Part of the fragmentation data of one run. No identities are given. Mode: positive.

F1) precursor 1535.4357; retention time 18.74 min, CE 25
m/z       Abund
81.070    100
93.070    24
95.086    77
107.086   33
109.101   59
121.101   51
123.117   37
135.117   33
149.132   41
163.148   21

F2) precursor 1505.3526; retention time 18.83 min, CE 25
m/z       Abund
81.070    100
93.070    30
95.086    80
107.086   39
109.101   59
119.086   24
121.101   52
123.117   37
135.117   39
149.132   44

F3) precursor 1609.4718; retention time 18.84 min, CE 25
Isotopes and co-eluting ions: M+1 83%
m/z       Abund
81.070    100
95.086    74
107.086   50
109.101   66
121.101   54
123.117   40
135.116   40
147.116   29
149.132   42
163.148   30

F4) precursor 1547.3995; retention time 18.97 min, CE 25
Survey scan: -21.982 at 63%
m/z       Abund
81.070    100
93.070    30
95.086    85
107.086   40
109.101   64
121.101   56
123.117   36
135.117   40
149.132   47
163.148   25

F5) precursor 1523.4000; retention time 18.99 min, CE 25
m/z       Abund
81.070    100
93.070    26
95.086    82
107.086   39
109.101   66
121.101   50
123.117   41
135.117   37
149.132   48
163.148   27

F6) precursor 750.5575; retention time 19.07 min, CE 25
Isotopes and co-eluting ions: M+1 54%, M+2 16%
m/z       Abund
88.112    100

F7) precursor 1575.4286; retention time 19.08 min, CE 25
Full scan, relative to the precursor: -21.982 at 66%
m/z       Abund
81.070    100
93.070    29
95.086    79
107.086   43
109.101   58
121.101   47
123.117   38
135.116   38
149.132   43
161.132   22

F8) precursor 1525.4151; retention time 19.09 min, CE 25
m/z       Abund
81.070    100
93.070    27
95.086    81
107.086   39
109.101   66
121.101   50
123.117   38
135.117   37
149.132   48
163.148   27

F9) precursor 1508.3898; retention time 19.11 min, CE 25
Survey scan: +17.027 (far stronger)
m/z       Abund
81.070    94
95.086    100
107.086   42
109.101   90
121.101   53
123.117   62
135.117   53
137.132   33
149.132   73
163.148   47

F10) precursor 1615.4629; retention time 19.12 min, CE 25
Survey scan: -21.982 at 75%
m/z       Abund
81.070    100
93.070    30
95.086    83
107.086   42
109.101   61
121.101   55
123.117   35
135.117   39
149.132   47
163.148   25

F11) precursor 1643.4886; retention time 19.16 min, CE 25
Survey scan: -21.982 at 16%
m/z       Abund
81.070    100
93.070    30
95.086    80
107.086   41
109.101   62
121.101   49
123.117   36
135.117   37
149.132   42
163.148   26

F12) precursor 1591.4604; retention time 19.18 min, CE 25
m/z       Abund
81.070    100
93.070    29
95.086    80
107.086   39
109.101   65
121.101   56
123.117   37
135.117   35
149.132   47
163.148   25

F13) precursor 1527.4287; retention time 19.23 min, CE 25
m/z       Abund
81.070    100
93.070    26
95.086    84
107.086   37
109.101   66
121.101   51
123.117   40
135.117   37
149.132   48
163.148   26

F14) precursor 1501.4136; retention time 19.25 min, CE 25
m/z       Abund
81.070    100
93.070    25
95.086    83
107.086   35
109.101   66
121.101   49
123.117   41
135.117   37
149.132   49
163.148   29

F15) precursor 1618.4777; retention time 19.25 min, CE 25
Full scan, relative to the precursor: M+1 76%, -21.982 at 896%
m/z       Abund
81.070    100
93.070    32
95.086    81
107.086   39
109.101   63
119.086   24
121.101   52
123.117   38
135.117   38
149.132   47

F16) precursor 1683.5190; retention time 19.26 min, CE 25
m/z       Abund
81.070    100
93.070    31
95.086    71
107.086   38
109.101   58
119.085   24
121.101   51
123.117   36
135.117   36
149.132   42

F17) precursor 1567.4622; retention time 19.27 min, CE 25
m/z       Abund
81.070    100
93.070    27
95.086    82
107.086   37
109.101   64
121.101   50
123.117   40
135.117   39
149.132   48
163.148   26

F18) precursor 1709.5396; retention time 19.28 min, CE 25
m/z       Abund
81.070    100
93.070    32
95.086    85
107.086   44
109.101   63
121.101   54
123.117   40
135.117   35
149.132   47
163.148   26

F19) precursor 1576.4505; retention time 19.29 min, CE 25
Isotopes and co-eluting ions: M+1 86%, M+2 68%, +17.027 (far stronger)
m/z       Abund
81.070    93
95.086    100
107.086   38
109.101   80
121.101   50
123.117   47
135.116   50
149.132   67
163.148   47
1576.445  89

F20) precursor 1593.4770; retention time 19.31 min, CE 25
m/z       Abund
81.070    100
93.070    27
95.086    79
107.086   38
109.101   61
121.101   50
123.117   39
135.117   37
149.132   44
163.148   27

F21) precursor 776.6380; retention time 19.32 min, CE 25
m/z       Abund
89.060    37
95.086    72
110.944   36
133.086   52
184.074   82
301.215   100
301.250   42
477.359   56
479.370   70
674.642   32

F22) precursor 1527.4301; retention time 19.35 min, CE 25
m/z       Abund
81.070    100
93.070    26
95.086    80
107.086   37
109.101   66
121.101   48
123.117   38
135.117   36
149.132   45
163.148   26

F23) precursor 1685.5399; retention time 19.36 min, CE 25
m/z       Abund
81.070    100
93.070    33
95.086    78
107.086   40
109.101   63
121.101   56
123.117   39
135.117   39
149.132   43
163.148   26

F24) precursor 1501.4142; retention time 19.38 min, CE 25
m/z       Abund
81.070    100
93.070    23
95.086    81
107.086   32
109.101   63
121.101   48
123.117   38
135.117   34
149.132   48
163.148   27

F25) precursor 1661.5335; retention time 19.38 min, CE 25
m/z       Abund
81.070    100
93.070    28
95.086    80
107.086   39
109.101   61
121.101   52
123.117   37
135.117   38
149.132   49
163.148   26

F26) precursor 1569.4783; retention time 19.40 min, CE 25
m/z       Abund
81.070    100
93.070    25
95.086    78
107.086   34
109.101   61
121.101   47
123.117   38
135.117   35
149.132   44
163.148   26

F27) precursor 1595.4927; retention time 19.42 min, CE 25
m/z       Abund
81.070    100
93.070    26
95.086    82
107.086   36
109.101   65
121.101   50
123.117   39
135.117   37
149.132   49
163.148   28

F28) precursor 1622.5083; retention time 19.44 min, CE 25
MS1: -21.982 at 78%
m/z       Abund
81.070    100
95.086    75
107.085   36
109.101   55
121.101   35
123.117   36
135.117   29
149.132   28
163.148   31
301.227   80

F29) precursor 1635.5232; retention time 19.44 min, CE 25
m/z       Abund
81.070    100
93.070    27
95.086    82
107.086   36
109.101   62
121.101   45
123.117   41
135.117   37
149.132   47
163.148   30

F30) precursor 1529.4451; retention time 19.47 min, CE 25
m/z       Abund
81.070    100
93.071    28
95.086    79
107.086   39
109.101   68
121.101   46
123.117   40
135.117   33
149.132   49
163.148   23

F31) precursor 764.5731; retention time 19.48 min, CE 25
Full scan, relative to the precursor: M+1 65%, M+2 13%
m/z       Abund
102.128   100
623.502   27

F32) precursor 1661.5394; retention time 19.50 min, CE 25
m/z       Abund
81.070    100
93.070    27
95.086    81
107.086   37
109.101   59
121.101   52
123.117   37
135.117   36
149.132   46
163.148   26

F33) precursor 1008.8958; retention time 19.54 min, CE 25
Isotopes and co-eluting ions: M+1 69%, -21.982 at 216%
m/z       Abund
88.112    9
102.128   100
103.131   4

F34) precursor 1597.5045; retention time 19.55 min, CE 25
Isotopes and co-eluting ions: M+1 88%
m/z       Abund
81.070    100
93.070    27
95.086    82
107.086   36
109.101   63
121.101   51
123.117   41
135.117   36
149.132   48
163.148   28

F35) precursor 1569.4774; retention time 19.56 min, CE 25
m/z       Abund
81.070    100
93.070    23
95.086    79
107.086   35
109.101   58
121.101   46
123.117   35
135.117   33
149.132   44
163.148   28

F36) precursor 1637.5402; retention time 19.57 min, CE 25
m/z       Abund
81.070    100
93.070    28
95.086    83
107.086   36
109.101   64
121.101   49
123.117   39
135.117   37
149.132   46
163.148   29

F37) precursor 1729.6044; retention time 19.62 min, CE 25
m/z       Abund
81.070    100
93.070    28
95.086    80
107.086   38
109.101   65
121.101   53
123.117   38
135.117   35
149.132   49
163.148   28

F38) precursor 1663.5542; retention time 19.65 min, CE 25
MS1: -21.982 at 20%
m/z       Abund
81.070    100
93.070    27
95.086    79
107.086   35
109.101   69
121.101   55
123.117   39
135.117   37
149.132   47
163.148   26

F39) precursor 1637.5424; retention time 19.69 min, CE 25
m/z       Abund
81.070    100
93.070    25
95.086    90
107.086   36
109.101   70
121.101   48
123.117   40
135.117   37
149.132   46
163.148   26

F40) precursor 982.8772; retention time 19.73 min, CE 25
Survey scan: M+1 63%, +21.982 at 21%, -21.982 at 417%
m/z       Abund
102.128   100

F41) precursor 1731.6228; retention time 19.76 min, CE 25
m/z       Abund
81.070    100
93.070    26
95.086    80
107.086   39
109.101   61
121.101   54
123.117   38
135.117   37
149.132   45
163.148   24

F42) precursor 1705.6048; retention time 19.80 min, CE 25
m/z       Abund
81.070    100
93.070    23
95.086    76
107.086   38
109.101   63
121.101   50
123.117   33
135.117   32
149.132   43
163.148   25

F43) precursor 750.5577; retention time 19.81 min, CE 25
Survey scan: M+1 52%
m/z       Abund
88.112    100

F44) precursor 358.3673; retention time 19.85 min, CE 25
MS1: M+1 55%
m/z       Abund
103.120   1
106.086   1
150.136   1
223.897   1
234.738   1
255.246   1
340.357   1
358.367   100

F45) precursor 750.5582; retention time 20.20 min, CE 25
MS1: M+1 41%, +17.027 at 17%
m/z       Abund
88.112    100

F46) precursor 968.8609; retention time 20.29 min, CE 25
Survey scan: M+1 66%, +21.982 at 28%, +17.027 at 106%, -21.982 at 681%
m/z       Abund
88.112    100
95.086    4
102.128   5
623.503   10
883.767   23

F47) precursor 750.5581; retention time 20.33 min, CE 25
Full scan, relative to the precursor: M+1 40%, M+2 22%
m/z       Abund
88.112    100

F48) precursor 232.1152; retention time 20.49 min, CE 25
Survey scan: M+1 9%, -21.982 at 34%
m/z       Abund
232.060   5
232.115   100
232.170   2

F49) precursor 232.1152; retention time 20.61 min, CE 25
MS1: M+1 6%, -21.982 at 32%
m/z       Abund
232.062   3
232.087   1
232.115   100
232.170   2

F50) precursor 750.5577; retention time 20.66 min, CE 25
m/z       Abund
88.112    100
184.072   8

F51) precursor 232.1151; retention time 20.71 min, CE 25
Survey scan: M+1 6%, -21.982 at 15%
m/z       Abund
232.060   2
232.115   100
232.170   2

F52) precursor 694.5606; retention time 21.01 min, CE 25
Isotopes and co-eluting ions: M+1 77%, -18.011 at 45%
m/z       Abund
85.029    7
168.059   7
184.073   100
264.268   7
301.233   15
397.294   11
421.295   9
453.040   6
466.469   7
575.500   22

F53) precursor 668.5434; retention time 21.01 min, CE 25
m/z       Abund
156.834   26
177.979   28
184.073   100
231.280   39
301.230   28
339.286   31
369.297   28
404.428   27
408.154   31
530.659   28

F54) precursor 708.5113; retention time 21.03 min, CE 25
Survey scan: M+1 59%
m/z       Abund
184.073   19
439.202   7
495.265   69
551.327   100
575.498   4
607.391   95
663.453   69

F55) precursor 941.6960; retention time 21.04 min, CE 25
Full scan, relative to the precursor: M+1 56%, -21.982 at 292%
m/z       Abund
84.912    5
88.112    4
95.086    3
277.215   6
301.224   3
601.518   4
602.520   4
613.479   5
616.492   3
941.702   100

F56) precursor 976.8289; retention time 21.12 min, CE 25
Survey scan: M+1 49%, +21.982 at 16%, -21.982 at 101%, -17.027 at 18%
m/z       Abund
88.113    52
102.128   58
103.043   47
184.074   55
301.237   100
319.207   45
589.729   51
757.521   50
759.818   53
952.397   57

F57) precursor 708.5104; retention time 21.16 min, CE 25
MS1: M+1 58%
m/z       Abund
184.073   8
301.238   13
439.201   7
495.265   82
551.327   100
605.028   4
607.391   100
635.108   5
663.454   66

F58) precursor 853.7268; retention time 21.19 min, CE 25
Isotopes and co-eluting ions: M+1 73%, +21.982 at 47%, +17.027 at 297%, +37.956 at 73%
m/z       Abund
94.856    4
184.073   19
301.211   3
551.503   4
573.489   3
575.502   6
579.529   5
580.538   7
597.485   15
853.725   100

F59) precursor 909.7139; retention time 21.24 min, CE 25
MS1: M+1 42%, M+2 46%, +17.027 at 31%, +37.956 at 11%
m/z       Abund
101.077   2
152.927   2
184.073   4
283.017   3
333.203   7
335.217   4
627.456   3
653.467   9
716.272   2
909.711   100

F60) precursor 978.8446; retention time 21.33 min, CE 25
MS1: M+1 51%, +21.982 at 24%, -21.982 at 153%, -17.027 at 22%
m/z       Abund
102.128   33
184.073   38
301.237   100
770.389   33

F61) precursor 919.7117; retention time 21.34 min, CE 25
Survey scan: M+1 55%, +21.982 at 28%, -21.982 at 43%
m/z       Abund
81.070    3
90.056    3
301.234   9
660.356   3
822.991   3
868.875   3
919.720   100

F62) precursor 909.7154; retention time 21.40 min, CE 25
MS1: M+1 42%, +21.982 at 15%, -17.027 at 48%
m/z       Abund
101.076   3
101.083   2
144.916   1
184.072   2
333.203   5
419.173   1
627.451   3
629.473   3
653.472   7
909.710   100

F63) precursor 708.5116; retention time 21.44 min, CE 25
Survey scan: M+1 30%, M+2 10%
m/z       Abund
228.135   12
301.217   9
368.053   5
383.150   5
384.860   7
439.202   10
495.265   89
551.327   94
607.390   100
663.454   64

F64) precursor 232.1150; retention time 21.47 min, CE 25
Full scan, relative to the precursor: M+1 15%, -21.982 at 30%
m/z       Abund
188.189   2
232.115   100

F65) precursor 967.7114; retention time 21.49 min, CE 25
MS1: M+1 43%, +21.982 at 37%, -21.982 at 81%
m/z       Abund
88.112    9
89.108    14
137.836   7
161.842   9
209.156   8
325.899   10
597.160   8
824.612   8
967.714   100

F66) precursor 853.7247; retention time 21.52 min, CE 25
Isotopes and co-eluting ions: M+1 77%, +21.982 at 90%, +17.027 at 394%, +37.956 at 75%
m/z       Abund
94.856    4
184.072   16
301.224   7
551.503   4
573.484   4
575.509   5
579.530   4
580.538   4
597.484   14
853.728   100

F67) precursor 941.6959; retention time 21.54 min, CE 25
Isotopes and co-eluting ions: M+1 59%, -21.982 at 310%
m/z       Abund
196.174   9
206.214   8
301.214   23
301.251   9
715.149   10
941.703   100

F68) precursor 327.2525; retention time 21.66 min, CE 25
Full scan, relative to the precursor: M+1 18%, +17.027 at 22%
m/z       Abund
83.086    38
89.060    32
95.086    55
97.101    29
98.984    42
109.102   43
123.116   32
271.227   29
301.222   35
327.256   100

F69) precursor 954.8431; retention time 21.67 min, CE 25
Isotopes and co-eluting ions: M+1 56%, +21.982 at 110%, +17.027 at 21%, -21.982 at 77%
m/z       Abund
95.085    42
98.133    41
102.128   60
301.240   100
339.666   40
405.950   39

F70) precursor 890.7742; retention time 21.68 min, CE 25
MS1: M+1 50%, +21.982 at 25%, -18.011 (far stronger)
m/z       Abund
95.085    50
97.101    39
110.943   38
137.131   36
266.712   46
575.501   55
577.512   100
591.527   72
603.531   79
617.511   95

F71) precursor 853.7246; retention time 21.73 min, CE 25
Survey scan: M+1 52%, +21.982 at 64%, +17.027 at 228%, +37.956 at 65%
m/z       Abund
154.839   3
184.073   11
192.249   3
208.146   3
301.237   9
575.502   7
580.532   5
597.485   12
831.756   3
853.728   100

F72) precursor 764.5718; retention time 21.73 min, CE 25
m/z       Abund
95.086    4
102.128   100
226.833   6
239.237   4
301.222   7
467.374   4
491.368   5
623.501   46

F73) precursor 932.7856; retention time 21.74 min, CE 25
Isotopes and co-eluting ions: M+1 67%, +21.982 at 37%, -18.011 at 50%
m/z       Abund
102.128   89
227.089   100
261.062   36
293.211   80
577.516   42
604.534   38
605.552   39
631.491   43
641.089   35
845.457   36

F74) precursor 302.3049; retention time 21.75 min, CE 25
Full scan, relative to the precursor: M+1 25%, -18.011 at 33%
m/z       Abund
168.055   3
302.304   100

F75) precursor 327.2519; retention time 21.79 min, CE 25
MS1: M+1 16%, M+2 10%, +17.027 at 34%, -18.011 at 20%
m/z       Abund
81.070    43
83.086    40
89.060    59
95.086    64
97.101    42
98.984    37
109.101   42
123.117   43
271.226   44
327.251   100

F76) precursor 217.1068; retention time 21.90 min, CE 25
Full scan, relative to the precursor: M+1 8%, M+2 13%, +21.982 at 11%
m/z       Abund
83.049    4
89.060    10
101.060   7
111.044   29
129.054   9
143.070   4
155.070   69
173.081   72
199.096   10
217.106   100

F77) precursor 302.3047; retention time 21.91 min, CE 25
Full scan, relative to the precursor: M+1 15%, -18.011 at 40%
m/z       Abund
93.968    3
302.304   100

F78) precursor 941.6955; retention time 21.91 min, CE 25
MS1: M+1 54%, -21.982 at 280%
m/z       Abund
90.873    16
110.949   18
141.973   20
227.849   25
301.230   29
382.336   21
386.849   17
637.940   21
889.172   19
941.709   100

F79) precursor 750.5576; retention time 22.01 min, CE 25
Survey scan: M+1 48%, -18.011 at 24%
m/z       Abund
88.113    100
301.238   24
366.217   9
477.358   16
647.027   9

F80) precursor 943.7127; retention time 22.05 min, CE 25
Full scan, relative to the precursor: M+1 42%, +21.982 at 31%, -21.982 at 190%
m/z       Abund
88.112    32
89.108    30
142.062   15
215.914   15
219.936   15
616.504   19
943.723   100

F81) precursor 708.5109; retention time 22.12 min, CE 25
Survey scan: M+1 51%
m/z       Abund
147.821   7
294.145   7
301.221   19
439.205   10
495.265   94
551.327   100
607.390   100
663.451   70

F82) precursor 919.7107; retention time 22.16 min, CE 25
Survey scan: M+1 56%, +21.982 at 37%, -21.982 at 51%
m/z       Abund
184.074   49
227.078   62
227.101   100
301.232   74
350.186   43
637.474   55

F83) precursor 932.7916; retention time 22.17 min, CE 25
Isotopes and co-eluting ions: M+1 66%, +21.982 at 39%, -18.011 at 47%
m/z       Abund
95.086    73
102.127   97
110.949   54
170.022   66
184.072   70
248.770   55
293.210   89
405.277   58
575.496   100
676.946   63

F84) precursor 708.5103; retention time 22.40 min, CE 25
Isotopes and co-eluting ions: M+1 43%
m/z       Abund
138.845   9
184.074   10
230.073   8
301.217   27
439.202   10
495.264   86
551.328   85
607.392   100
663.453   67

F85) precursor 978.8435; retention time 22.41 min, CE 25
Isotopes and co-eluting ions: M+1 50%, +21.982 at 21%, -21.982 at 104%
m/z       Abund
137.918   88
207.885   96
676.692   90
777.534   100

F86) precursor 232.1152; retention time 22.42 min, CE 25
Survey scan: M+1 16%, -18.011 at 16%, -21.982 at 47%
m/z       Abund
173.081   3
232.115   100

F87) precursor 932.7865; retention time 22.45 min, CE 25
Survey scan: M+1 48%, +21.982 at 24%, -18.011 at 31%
m/z       Abund
81.070    64
95.086    69
189.188   66
210.781   73
301.215   100
577.508   76
806.383   74
906.973   70

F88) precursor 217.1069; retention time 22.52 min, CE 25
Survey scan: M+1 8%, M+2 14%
m/z       Abund
80.948    4
89.060    8
101.059   5
111.044   28
129.054   11
133.101   5
155.070   55
173.081   60
199.096   8
217.105   100

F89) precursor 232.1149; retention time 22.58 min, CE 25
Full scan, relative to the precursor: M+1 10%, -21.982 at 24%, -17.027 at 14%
m/z       Abund
148.068   2
232.115   100

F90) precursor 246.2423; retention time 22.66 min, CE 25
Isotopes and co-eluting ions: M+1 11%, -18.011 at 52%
m/z       Abund
172.061   3
246.242   100

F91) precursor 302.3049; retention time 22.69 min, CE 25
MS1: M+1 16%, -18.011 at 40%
m/z       Abund
148.196   2
302.304   100

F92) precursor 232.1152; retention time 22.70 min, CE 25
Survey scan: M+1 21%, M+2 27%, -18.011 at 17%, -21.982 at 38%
m/z       Abund
90.919    2
232.115   100

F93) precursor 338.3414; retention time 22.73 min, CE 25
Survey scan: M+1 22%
m/z       Abund
88.112    35
97.102    28
100.076   32
231.292   46
321.313   37
336.407   36
338.340   100

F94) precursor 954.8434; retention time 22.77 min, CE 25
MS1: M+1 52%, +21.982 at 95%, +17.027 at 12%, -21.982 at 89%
m/z       Abund
102.128   90
110.937   82
121.101   79
136.107   81
301.215   100
363.014   93
373.174   80
557.963   89
597.094   94
803.180   88

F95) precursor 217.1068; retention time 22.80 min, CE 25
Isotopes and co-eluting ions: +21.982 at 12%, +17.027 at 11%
m/z       Abund
80.948    4
83.049    7
89.060    6
101.060   7
111.044   33
129.054   14
155.070   61
173.081   61
199.096   6
217.106   100

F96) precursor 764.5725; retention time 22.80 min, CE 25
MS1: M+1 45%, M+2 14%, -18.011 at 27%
m/z       Abund
95.086    5
102.128   100
231.294   5
301.225   5
467.371   5
491.378   7
575.503   9
606.629   4
623.504   27

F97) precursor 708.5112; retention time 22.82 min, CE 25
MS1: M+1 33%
m/z       Abund
110.947   8
125.976   8
130.880   8
184.072   11
439.202   10
453.275   8
495.265   88
551.328   98
607.390   100
663.454   71

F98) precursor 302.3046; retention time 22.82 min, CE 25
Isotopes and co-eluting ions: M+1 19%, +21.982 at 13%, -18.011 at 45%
m/z       Abund
302.140   10
302.211   3
302.268   10
302.304   100

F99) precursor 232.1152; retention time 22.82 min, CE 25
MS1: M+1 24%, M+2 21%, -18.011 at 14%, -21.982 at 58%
m/z       Abund
232.060   5
232.090   3
232.115   100
232.169   8

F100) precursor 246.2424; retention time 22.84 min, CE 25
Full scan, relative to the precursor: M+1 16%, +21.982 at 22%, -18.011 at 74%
m/z       Abund
230.886   4
246.242   100

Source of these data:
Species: Mus musculus
Mass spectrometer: Thermo Q Exactive Plus Orbitrap
Sample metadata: treatment: 24 h fasting, no NAC; method: positive mode, reversed phase C18; genotype: wild type; material: liver; chromatography: Reversed phase; ACQUITY UPLC CSH C18 (100 x 2.1mm,1.7um)
Study: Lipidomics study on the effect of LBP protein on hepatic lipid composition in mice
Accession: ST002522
